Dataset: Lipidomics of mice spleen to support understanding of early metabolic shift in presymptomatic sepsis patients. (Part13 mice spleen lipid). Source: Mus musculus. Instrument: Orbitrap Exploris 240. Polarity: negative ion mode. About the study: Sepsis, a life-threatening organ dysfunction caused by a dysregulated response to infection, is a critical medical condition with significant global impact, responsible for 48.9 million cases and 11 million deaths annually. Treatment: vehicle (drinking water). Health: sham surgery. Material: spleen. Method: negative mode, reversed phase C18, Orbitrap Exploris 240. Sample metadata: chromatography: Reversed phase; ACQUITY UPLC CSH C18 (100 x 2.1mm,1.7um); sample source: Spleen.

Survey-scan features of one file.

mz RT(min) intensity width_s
518.143 3.20 2.3e6 3
521.083 3.24 5.7e6 4
725.125 3.24 3.5e6 3
647.109 3.24 2.0e6 3
611.133 3.24 2.0e6 3
665.137 3.24 9.7e5 3
700.020 3.25 1.1e6 4
681.096 3.25 1.0e6 4
445.084 3.26 2.6e7 3
571.111 3.26 3.1e6 4
535.135 3.26 2.6e6 4
202.079 3.26 1.6e6 4
651.103 3.27 1.3e7 4
670.028 3.27 1.0e7 4
659.999 3.27 4.9e6 4
680.057 3.27 3.7e6 4
663.995 3.27 1.8e6 4
521.083 3.46 1.0e7 4
727.098 3.46 6.4e6 4
746.026 3.46 5.1e6 4
725.125 3.46 4.7e6 4
735.997 3.46 3.9e6 4
611.133 3.46 3.0e6 4
756.054 3.46 1.8e6 4
647.109 3.46 1.7e6 4
739.992 3.46 1.7e6 3
674.128 3.46 1.4e6 4
202.079 3.46 1.0e6 4
818.065 3.73 4.2e6 8
799.141 3.74 1.6e7 6
240.058 3.74 2.2e6 4
828.095 3.74 2.0e6 6
1457.241 3.74 1.8e6 6
203.087 3.74 1.4e6 4
1456.241 3.74 1.2e6 6
746.167 3.74 9.4e5 5
729.178 3.75 4.6e7 4
313.078 3.75 2.4e7 4
239.060 3.75 1.6e7 4
387.097 3.75 1.2e7 4
